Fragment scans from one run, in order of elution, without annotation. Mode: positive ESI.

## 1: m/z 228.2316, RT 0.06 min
strong (>30%): 88.063 103.055 115.938 143.126 167.118 181.918 210.181 211.096
medium (5-30%): 109.865 125.059 141.054 145.999 169.886 179.233 186.911 190.162 192.851 201.809 207.972 209.004

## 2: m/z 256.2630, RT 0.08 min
strong (>30%): 89.055 92.967 98.978 101.915 110.938 149.078 165.974 186.023 196.120 196.888 203.080 213.066 214.855 220.198 221.132 228.047 229.056 238.163 239.194
medium (5-30%): 100.908 113.075 203.930 209.246 215.902 227.154

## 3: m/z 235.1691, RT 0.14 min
strong (>30%): 178.993 217.078
medium (5-30%): 50.935 51.900 108.919 123.090 128.900 149.162 151.108 153.101 165.066 175.091 180.135 189.074 193.180 199.120 218.264 219.277 226.166
weak (<5%): 207.063

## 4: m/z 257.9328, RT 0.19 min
strong (>30%): 103.912 133.858 199.220 223.085 237.177 240.123 241.157
medium (5-30%): 78.075 97.931 126.923 136.987 146.149 149.893 162.114 167.084 172.921 181.081 214.902 235.173 238.126 254.031

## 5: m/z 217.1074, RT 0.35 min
strong (>30%): 154.954 173.062 199.008
medium (5-30%): 128.951 130.036 157.902 190.001 199.971
weak (<5%): 89.058 117.049 151.139 158.961 174.038

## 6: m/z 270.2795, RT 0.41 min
strong (>30%): 185.173 252.129 253.174
medium (5-30%): 94.949 113.046 128.117 137.112 168.994 170.121 175.155 180.967 191.966 196.242 198.877 207.045 211.109 213.184 214.200 225.109 228.183 235.138 253.860
weak (<5%): 121.031 166.107

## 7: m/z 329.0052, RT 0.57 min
strong (>30%): 250.936 253.011
medium (5-30%): 174.943 211.119 268.996 310.959 312.251
weak (<5%): 209.085 262.775

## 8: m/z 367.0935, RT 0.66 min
strong (>30%): 308.981 340.071 349.338
medium (5-30%): 109.055 185.199 269.012 279.246 280.705 283.305 306.929 327.770 331.376 338.961 347.764
weak (<5%): 143.029 297.017

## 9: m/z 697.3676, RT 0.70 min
strong (>30%): 323.328 637.170 679.305 680.303
medium (5-30%): 274.137 289.223 305.278 339.972 343.204 389.217 512.469 567.810 616.310 619.532 661.164 665.436

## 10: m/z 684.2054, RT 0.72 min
strong (>30%): 429.099
medium (5-30%): 341.205 355.207 358.942 445.197
weak (<5%): 438.276

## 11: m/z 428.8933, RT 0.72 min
strong (>30%): 318.938 341.042
medium (5-30%): 149.038 186.137 208.990 269.280 270.243 296.120 297.137 317.712 331.285 340.313 359.214 370.012 407.282 411.155 412.035
weak (<5%): 185.176 402.088

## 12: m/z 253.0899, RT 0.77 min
strong (>30%): 235.242
medium (5-30%): 83.008 121.112 125.139 128.876 165.169 169.010 174.967 175.787 176.990 179.096 181.113 193.205 195.172 197.143 205.144 207.146 209.193 211.073 217.210 236.241 244.227
weak (<5%): 110.898 119.072 133.093 135.170

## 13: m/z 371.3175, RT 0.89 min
strong (>30%): 128.981 146.968 259.229 355.092
medium (5-30%): 110.931 137.016 139.155 185.088 211.159 240.951 281.109 300.121 305.332 327.018 328.957 330.088 342.319 353.166 354.288 356.254 362.834
weak (<5%): 286.027

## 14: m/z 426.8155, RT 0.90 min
strong (>30%): 269.220 287.256
medium (5-30%): 111.005 128.981 141.073 185.053 297.335 315.271 328.886 345.038 381.165 382.926 384.709 408.746 409.483
weak (<5%): 203.061 365.063 366.936

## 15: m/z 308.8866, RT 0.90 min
strong (>30%): 273.272 290.216 291.249
medium (5-30%): 59.052 114.907 117.048 121.090 131.000 159.088 164.808 169.045 174.963 188.886 190.986 196.086 203.209 213.074 224.110 225.178 235.254 248.092 250.204 262.240 263.207 264.207 267.179 274.336 292.017

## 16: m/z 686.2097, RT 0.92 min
strong (>30%): 429.035 431.121
medium (5-30%): 222.988 288.346 326.828 333.274 342.894 355.183 357.059 430.357 525.889 530.731 588.169 604.902 610.437 622.866 623.617 667.691
weak (<5%): 271.186 300.162

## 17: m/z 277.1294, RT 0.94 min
strong (>30%): 202.946 235.166 259.090
medium (5-30%): 102.132 105.044 139.120 149.068 155.089 156.916 163.046 164.936 169.098 191.978 199.176 207.060 217.173 219.089 231.141 249.133 260.047
weak (<5%): 159.175

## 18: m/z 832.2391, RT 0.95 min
strong (>30%): 355.036 788.134
medium (5-30%): 281.028 283.081 429.149 492.054 503.387 577.309 612.691 744.857 745.558 760.901 806.394 814.712
weak (<5%): 341.044

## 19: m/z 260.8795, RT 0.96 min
strong (>30%): 243.218
medium (5-30%): 147.111 154.983 161.176 171.201 173.195 201.048 202.155 215.208 216.928 219.188 244.204

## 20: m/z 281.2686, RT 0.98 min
strong (>30%): 247.231 265.250
medium (5-30%): 142.142 184.180 246.283 263.217 264.315
weak (<5%): 111.118 122.982 137.023 170.067 212.224

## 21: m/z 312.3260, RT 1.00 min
strong (>30%): 253.951 267.201 268.970 271.207 294.325 295.159 296.129
medium (5-30%): 133.094 156.115 172.156 181.229 185.138 214.124 217.066 226.967 237.296 241.027 243.281 247.864 249.073 257.138 267.900 289.876
weak (<5%): 284.331

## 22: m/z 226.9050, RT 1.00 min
strong (>30%): 209.168
medium (5-30%): 109.064 111.133 114.002 121.119 141.081 149.159 167.137 167.990 169.065 171.086 181.122 192.234 208.211 210.029 220.764

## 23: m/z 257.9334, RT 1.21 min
strong (>30%): 198.018 240.187 241.162
medium (5-30%): 83.027 100.091 187.181 201.134 202.109

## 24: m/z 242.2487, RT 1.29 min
strong (>30%): 224.177 225.149
medium (5-30%): 136.062 150.984 156.898 165.192 172.116 201.883 207.206 210.008 214.243 226.107
weak (<5%): 155.137 171.057

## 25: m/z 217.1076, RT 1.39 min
strong (>30%): 154.958 173.084 199.101
medium (5-30%): 111.038 118.948 129.049 147.174 157.182 174.135 189.097 199.976
weak (<5%): 142.954

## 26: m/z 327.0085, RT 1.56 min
strong (>30%): 174.984 250.967
medium (5-30%): 245.143 249.274 251.789 309.279 310.195
weak (<5%): 283.072

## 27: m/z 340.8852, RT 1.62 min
strong (>30%): 323.071
medium (5-30%): 208.995 243.139 256.771 267.301 267.989 281.029 302.842 304.273 324.294 325.171
weak (<5%): 194.974 219.130 297.062

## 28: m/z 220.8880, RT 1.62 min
strong (>30%): 203.070
medium (5-30%): 112.959 119.131 160.968 193.103
weak (<5%): 137.053 163.072

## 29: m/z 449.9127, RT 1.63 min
strong (>30%): 291.223 391.280 406.288 431.938 432.937
medium (5-30%): 97.052 110.958 141.089 151.066 155.056 185.009 198.202 233.077 256.219 260.152 275.943 320.247 329.171 368.077 369.181 373.267 389.358 392.108 407.821 414.089 415.460 434.250

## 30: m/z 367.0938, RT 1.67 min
strong (>30%): 309.127
medium (5-30%): 128.930 165.013 263.212 307.288 340.134 349.274 349.938
weak (<5%): 322.974 323.938

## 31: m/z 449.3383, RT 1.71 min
strong (>30%): 431.194
medium (5-30%): 251.130 256.987 288.846 291.122 323.369 329.053 353.122 360.071 365.057 373.325 379.227 383.398 390.892 393.168 396.424 405.006 408.753 423.824 432.383 433.108

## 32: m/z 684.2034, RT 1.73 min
strong (>30%): 355.131 429.141
medium (5-30%): 281.003 341.044 639.913 665.759 666.427 667.112

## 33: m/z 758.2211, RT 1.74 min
strong (>30%): 281.022 429.125 503.003
medium (5-30%): 264.941 340.989 415.110 562.257 597.984 670.443 683.183 713.958 718.036 736.837 741.023
weak (<5%): 295.160

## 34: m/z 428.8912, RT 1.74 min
strong (>30%): 318.966 341.102
medium (5-30%): 208.999 257.270 269.317 270.207 315.322 316.351 330.923 358.931 368.922 384.849 393.100 410.353 411.378
weak (<5%): 288.206 340.162 366.911

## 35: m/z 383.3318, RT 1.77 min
strong (>30%): 322.927 365.056 365.971
medium (5-30%): 128.917 137.064 155.072 157.036 177.121 193.181 201.254 211.092 227.949 233.129 244.872 247.201 253.258 270.984 278.937 284.918 295.218 301.996 327.165 328.147 337.388 339.119 347.811 348.782 366.695

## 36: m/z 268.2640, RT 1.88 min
strong (>30%): 233.174 250.173 251.194
medium (5-30%): 127.980 136.039 155.088 170.029 204.036 208.998 212.145 232.140
weak (<5%): 109.086 111.035 123.003 183.078 248.833

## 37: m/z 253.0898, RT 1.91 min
strong (>30%): 217.221 235.133
medium (5-30%): 58.943 176.890 194.991 197.104 209.133 236.182
weak (<5%): 95.105 111.075 151.191 207.235 211.058

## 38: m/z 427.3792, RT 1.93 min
strong (>30%): 269.133
medium (5-30%): 111.056 129.020 185.088 203.127 287.160 297.223 315.270 328.845 408.861 410.008 418.857
weak (<5%): 141.088 367.087

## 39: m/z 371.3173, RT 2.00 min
strong (>30%): 259.125 355.106
medium (5-30%): 129.002 147.046 177.099 191.133 211.242 241.174 274.888 284.987 329.171 335.192 353.103 354.037
weak (<5%): 101.014 111.051 285.912

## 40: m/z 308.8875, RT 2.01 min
strong (>30%): 175.105 291.093
medium (5-30%): 95.090 128.062 165.115 167.138 171.032 178.932 185.225 195.043 219.039 225.105 235.201 250.195 251.191 263.232 266.051 273.300 278.880
weak (<5%): 163.147

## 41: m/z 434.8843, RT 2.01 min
strong (>30%): 292.716 320.958 322.927 349.867 417.098
medium (5-30%): 149.054 189.164 225.179 271.096 295.270 299.006 304.994 324.720 337.111 342.765 350.885 372.303 375.126 377.089 390.326 390.945 395.169 402.884 415.347 426.703
weak (<5%): 254.123 367.150

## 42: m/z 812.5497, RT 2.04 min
strong (>30%): 605.569 627.659
medium (5-30%): 207.926 526.705 546.343 573.419 606.405 621.051 671.756 714.436 723.459 725.652 726.622 753.574
weak (<5%): 548.164 711.812

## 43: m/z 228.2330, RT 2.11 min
strong (>30%): 210.176 211.216
medium (5-30%): 88.118 96.031 128.964 165.096 166.168 184.141

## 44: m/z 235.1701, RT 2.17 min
strong (>30%): 128.958 179.099 217.258
medium (5-30%): 123.031 149.949 165.184 189.125 193.115 199.185 218.227
weak (<5%): 81.057

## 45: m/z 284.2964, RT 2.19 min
strong (>30%): 267.081
medium (5-30%): 100.051 136.105 164.964 195.973 226.255 227.153
weak (<5%): 129.125 156.077 173.955

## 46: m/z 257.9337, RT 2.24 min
strong (>30%): 88.072 117.102 200.093 223.152 239.105 240.257 241.147
medium (5-30%): 109.078 158.067

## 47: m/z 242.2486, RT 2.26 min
strong (>30%): 225.148
medium (5-30%): 87.997 101.105 125.999 155.132 157.088 169.178 179.199 180.028 197.869 199.057 207.189 208.031 224.093

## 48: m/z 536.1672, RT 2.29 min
strong (>30%): 149.045 281.052 299.062 415.037
medium (5-30%): 110.106 122.991 128.953 156.077 209.094 221.085 225.033 233.002 341.017 344.976 346.878 432.138 497.454

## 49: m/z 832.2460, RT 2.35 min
strong (>30%): 281.035 355.121 745.635
medium (5-30%): 414.993 429.176 503.028 647.902 698.604 734.873 737.563 747.006 751.172 754.675 770.839 814.304 815.280
weak (<5%): 298.929

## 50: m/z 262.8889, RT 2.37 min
strong (>30%): 164.922 262.888
medium (5-30%): 142.940 245.227
weak (<5%): 109.101 113.125 128.954 203.071 220.888 244.897 259.224

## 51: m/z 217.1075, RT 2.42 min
strong (>30%): 154.998 173.140 199.058
medium (5-30%): 130.004 156.148 157.085 174.038 175.088 193.960 200.210
weak (<5%): 121.035

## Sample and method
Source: Homo sapiens
Mass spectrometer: LTQ Orbitrap Velos
Treatment: icMERS-CoV infection
Material: Calu-3 2B4 cells
Time: 3 hours
Method: lipidomics, positive mode
Study: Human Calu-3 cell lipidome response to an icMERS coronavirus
